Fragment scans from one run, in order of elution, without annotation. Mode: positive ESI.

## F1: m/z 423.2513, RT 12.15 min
116.973/51  130.999/36  158.994/65  167.036/33  169.028/44
170.996/35  173.010/50  174.990/100  176.985/60  184.983/38
185.009/60  189.003/67  191.020/36  195.068/47  199.023/34
213.043/34  341.197/55  359.205/46

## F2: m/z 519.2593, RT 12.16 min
124.091/10  209.090/12  236.911/12  248.163/8  262.965/8
282.954/18  294.959/9  296.978/8  331.964/10  359.008/11
363.178/12  364.179/10  396.118/12  436.111/8  498.996/8
516.370/14  517.252/8  519.257/100

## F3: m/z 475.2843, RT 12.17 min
134.983/13  168.929/13  205.838/12  209.015/19  251.046/67
252.051/24  307.107/98  308.114/25  341.303/62  341.385/17
343.311/12  363.173/100  364.182/13  408.039/13  408.220/12
419.236/23  421.246/13  475.279/66

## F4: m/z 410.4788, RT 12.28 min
113.003/24  132.996/9  137.133/10  153.022/9  169.029/20
172.125/9  174.993/10  180.988/10  185.033/12  205.024/10
212.235/11  223.114/9  230.869/9  285.956/9  313.148/9
341.271/9  362.345/9  410.480/100

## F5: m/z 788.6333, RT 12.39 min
125.001/7  184.078/100  185.081/9  337.183/3  341.308/3
352.294/4  460.298/4  519.280/3  520.281/3  536.808/3
598.616/3  603.545/3  605.563/28  605.660/3  606.569/10
712.318/3  786.622/6  788.641/4

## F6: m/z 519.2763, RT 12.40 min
104.107/11  184.079/13  251.056/19  264.290/12  268.948/19
270.168/12  288.950/12  294.960/16  296.980/12  307.117/15
308.126/18  353.005/17  363.175/17  364.180/14  419.255/17
462.732/13  471.258/12  519.275/100

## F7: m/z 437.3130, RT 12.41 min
66.096/5  113.002/67  115.005/6  136.128/4  139.019/4
154.177/4  167.040/4  169.030/100  170.032/11  171.038/4
175.005/4  185.020/4  207.192/5  207.223/5  266.297/5
266.323/4  296.802/4  356.829/4

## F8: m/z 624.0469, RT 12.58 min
331.961/2  393.979/4  455.997/2  476.004/3  477.999/5
540.019/12  558.029/5  622.044/100

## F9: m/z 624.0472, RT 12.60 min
331.961/2  393.979/3  413.984/3  455.996/3  476.004/3
477.998/6  540.017/13  541.017/2  558.026/5  622.043/100
624.049/3

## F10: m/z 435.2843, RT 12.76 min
111.081/7  112.999/97  135.122/9  136.013/8  145.068/7
149.021/8  167.043/7  169.024/100  170.994/8  172.012/7
174.015/11  185.008/13  187.114/9  200.981/7  263.124/7
275.133/8  327.233/10  331.179/9

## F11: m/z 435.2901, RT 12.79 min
79.969/7  113.001/79  135.144/8  135.929/8  137.004/8
149.030/12  158.939/8  158.969/7  162.906/8  166.947/8
169.027/100  171.035/7  178.088/7  180.219/6  192.842/7
215.087/8  242.281/7  279.030/7

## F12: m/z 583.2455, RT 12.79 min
132.974/8  147.114/7  156.964/6  159.110/7  164.926/7
221.229/7  253.134/6  300.934/7  353.208/6  366.975/6
395.366/7  412.201/7  479.258/11  499.378/7  547.187/6
558.018/12  580.361/6  583.249/100

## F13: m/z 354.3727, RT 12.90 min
115.960/9  148.088/9  167.146/9  173.009/11  184.073/18
185.077/9  189.126/9  195.115/9  232.138/9  233.032/10
264.273/14  271.171/10  272.889/9  284.294/34  285.300/14
286.299/15  310.303/13  354.370/100

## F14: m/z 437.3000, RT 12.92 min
59.899/7  97.098/6  113.000/64  139.015/6  140.991/6
141.970/6  158.963/6  169.025/100  170.030/8  175.995/7
181.054/6  184.073/6  187.038/8  189.001/6  191.173/8
222.073/9  313.163/6  394.409/8

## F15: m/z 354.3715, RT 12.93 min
107.080/10  110.111/10  115.963/11  123.125/10  130.895/10
133.981/10  182.190/9  183.930/9  184.076/20  186.109/9
191.179/9  197.061/11  209.133/10  230.139/11  243.243/11
284.297/40  310.345/9  354.371/100

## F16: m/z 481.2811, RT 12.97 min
111.031/11  112.999/21  124.940/14  127.145/13  153.130/12
155.952/12  156.960/13  217.057/12  229.860/11  232.177/11
293.127/11  339.287/11  370.331/12  400.148/11  419.368/12
424.398/12  447.236/12  481.280/100

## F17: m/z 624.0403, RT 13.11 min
393.973/3  415.978/2  455.990/2  475.997/3  477.994/4
540.011/12  558.021/3  622.036/100  624.038/3

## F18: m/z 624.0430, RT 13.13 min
331.958/2  393.975/4  413.982/3  415.979/4  455.993/4
476.000/4  477.995/6  540.015/16  558.026/4  622.040/100
624.043/3

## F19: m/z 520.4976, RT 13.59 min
169.024/21  178.997/11  181.003/11  218.944/12  225.047/11
235.062/11  236.231/11  247.204/13  250.249/100  252.262/23
257.255/11  264.264/76  265.262/34  282.271/36  282.316/13
381.240/11  409.354/11  517.100/18

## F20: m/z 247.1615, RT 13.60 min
45.938/10  107.058/21  121.063/8  122.073/8  124.084/100
125.062/7  136.013/6  148.084/22  156.069/7  158.004/6
162.075/7  165.110/19  166.100/7  187.992/8  189.109/8
190.097/7  207.117/7  247.161/8

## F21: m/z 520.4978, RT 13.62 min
136.954/5  220.877/5  230.103/6  238.236/5  250.246/19
252.259/11  263.274/5  264.263/100  265.263/27  268.257/6
282.269/23  283.275/7  293.173/6  441.799/7  491.241/5
503.506/5  518.357/7  520.500/7

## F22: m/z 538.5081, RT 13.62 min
252.263/17  253.267/3  256.258/2  264.263/100  265.266/23
266.269/3  282.273/20  283.278/4  502.483/2  520.497/4

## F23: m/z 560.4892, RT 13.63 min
121.095/10  184.883/15  189.161/7  217.033/8  229.064/6
253.083/6  258.880/8  284.806/8  331.115/12  337.921/6
396.230/10  433.310/8  460.298/7  486.369/8  515.307/7
530.772/10  531.019/9  560.491/100

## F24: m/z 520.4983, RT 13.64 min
107.081/3  247.239/3  250.243/3  252.262/13  253.264/2
256.260/8  264.263/100  265.266/23  266.265/2  282.274/13
283.274/4  481.257/3

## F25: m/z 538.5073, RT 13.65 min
252.263/12  253.266/2  256.258/2  264.263/100  265.266/20
266.268/2  282.273/17  283.277/3  520.499/3

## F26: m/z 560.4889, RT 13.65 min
46.038/5  184.885/5  185.047/5  196.929/7  219.140/6
242.897/5  264.255/5  265.268/5  290.219/5  292.975/5
325.790/4  419.384/6  513.391/6  523.074/4  557.608/5
558.444/5  558.489/7  560.489/100

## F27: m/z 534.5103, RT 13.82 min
135.112/2  247.241/3  252.262/13  256.255/3  264.262/100
265.261/4  282.273/15  520.493/6

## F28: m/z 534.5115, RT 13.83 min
97.103/2  149.015/2  149.131/2  165.072/3  169.075/2
247.153/2  248.173/2  252.262/18  256.261/3  264.262/100
267.274/3  282.271/20  282.352/2  283.270/2  284.284/2
335.133/2  363.157/3  502.480/4

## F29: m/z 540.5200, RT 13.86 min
252.262/16  253.267/3  256.255/9  257.264/3  264.262/100
265.264/27  266.272/6  282.271/17  283.275/6  284.285/8
520.497/3  522.511/6  523.516/3

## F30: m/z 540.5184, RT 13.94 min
149.107/4  199.963/3  209.074/3  252.261/11  253.262/5
254.274/4  256.258/6  264.261/100  265.264/21  266.274/16
282.270/20  283.277/6  284.285/11  302.300/4  312.196/3
520.495/6  522.510/10  523.511/6

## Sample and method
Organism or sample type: Homo sapiens
Instrument: maXis
Method: aqueous extract, maXis
Material: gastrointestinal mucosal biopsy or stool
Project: Human dataset
Keywords: Human, Gastrointestinal tract
MassIVE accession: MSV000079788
